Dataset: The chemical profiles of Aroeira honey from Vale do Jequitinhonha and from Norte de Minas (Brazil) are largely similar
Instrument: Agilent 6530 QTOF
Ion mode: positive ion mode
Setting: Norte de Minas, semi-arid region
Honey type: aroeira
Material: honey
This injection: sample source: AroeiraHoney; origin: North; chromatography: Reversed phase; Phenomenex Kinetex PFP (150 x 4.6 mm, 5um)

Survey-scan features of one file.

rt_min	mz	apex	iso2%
11.79	328.073	2.0e3	-
11.79	217.053	2.0e3	-
11.79	232.028	1.9e3	-
11.79	194.973	1.6e3	-
11.79	354.175	1.4e3	-
11.79	335.148	1.4e3	-
11.79	371.063	1.3e3	-
11.79	331.103	1.2e3	-
11.79	194.994	1.2e3	-
11.79	105.044	1.1e3	-
11.79	234.205	1.0e3	-
11.79	216.124	1.0e3	-
11.79	223.024	9.9e2	-
11.80	309.130	2.9e3	-
11.80	237.109	2.7e3	-
11.80	363.118	2.4e3	-
11.80	235.061	1.4e3	-
11.80	147.081	1.2e3	-
11.80	271.118	1.2e3	-
11.80	323.141	1.0e3	-
11.81	262.238	3.6e3	-
11.81	329.172	3.1e3	-
11.81	289.100	2.4e3	-
11.81	218.050	1.5e3	-
11.81	453.178	1.2e3	-
11.81	197.119	1.1e3	-
11.81	179.109	1.0e3	-
11.81	367.130	9.9e2	-
11.81	151.034	9.6e2	-
11.82	153.129	2.7e3	-
11.82	181.122	2.6e3	-
11.82	369.152	2.6e3	-
11.82	315.114	1.9e3	-
11.82	361.217	1.3e3	-
11.82	223.132	1.2e3	-
11.82	377.177	1.1e3	-
11.83	191.106	3.4e3	-
11.83	111.044	2.6e3	-
11.83	102.128	2.4e3	-
11.83	241.944	2.4e3	-
11.83	163.112	2.3e3	-
11.83	449.791	2.0e3	-
11.83	348.088	1.9e3	-
11.83	253.105	1.8e3	-
11.83	198.148	1.7e3	-
11.83	325.127	1.4e3	-
11.83	287.140	1.1e3	-
11.83	305.068	1.0e3	-
11.83	246.206	2.8e3	-
11.83	210.148	1.5e3	-
11.83	355.173	1.4e3	-
11.83	353.150	1.2e3	-
11.83	116.930	1.0e3	-
11.83	299.061	9.9e2	-
11.83	263.125	9.3e2	-
11.84	290.211	3.3e3	-
11.84	108.080	3.1e3	-
11.84	243.157	2.2e3	-
11.84	348.122	1.8e3	-
11.84	149.096	1.5e3	-
11.84	281.047	1.2e3	-
11.84	185.118	1.2e3	-
11.84	349.115	1.1e3	-
11.84	349.093	1.0e3	-
11.85	316.116	2.0e3	-
11.85	425.220	1.5e3	-
11.85	151.075	1.4e3	-
11.85	143.062	1.1e3	-
11.86	428.229	3.1e3	-
11.86	136.022	1.4e3	-
11.86	252.100	1.3e3	-
11.86	233.077	1.3e3	-
11.86	235.093	1.1e3	-
11.86	349.182	9.9e2	-
11.87	261.132	1.3e3	-
11.87	412.178	1.3e3	-
11.87	162.112	1.2e3	-
11.87	429.239	1.0e3	-
11.87	454.196	9.7e2	-
11.87	431.191	9.3e2	-
11.88	581.279	3.7e3	-
11.88	365.114	1.9e3	-
11.88	201.124	1.7e3	-
11.88	477.822	1.5e3	-
11.88	255.121	1.3e3	-
11.88	209.048	1.1e3	-
11.88	133.048	1.0e3	-
11.88	117.070	9.8e2	-
11.88	271.109	9.4e2	-
11.88	253.140	3.7e3	-
11.88	213.149	3.1e3	-
11.88	348.123	2.4e3	-
11.88	244.941	1.9e3	-
11.88	249.146	1.9e3	-
11.88	289.127	1.2e3	-
11.88	275.118	1.1e3	-
11.88	300.158	9.6e2	-
11.89	245.080	1.6e3	-
11.89	254.147	1.2e3	-
11.90	297.240	3.5e3	-
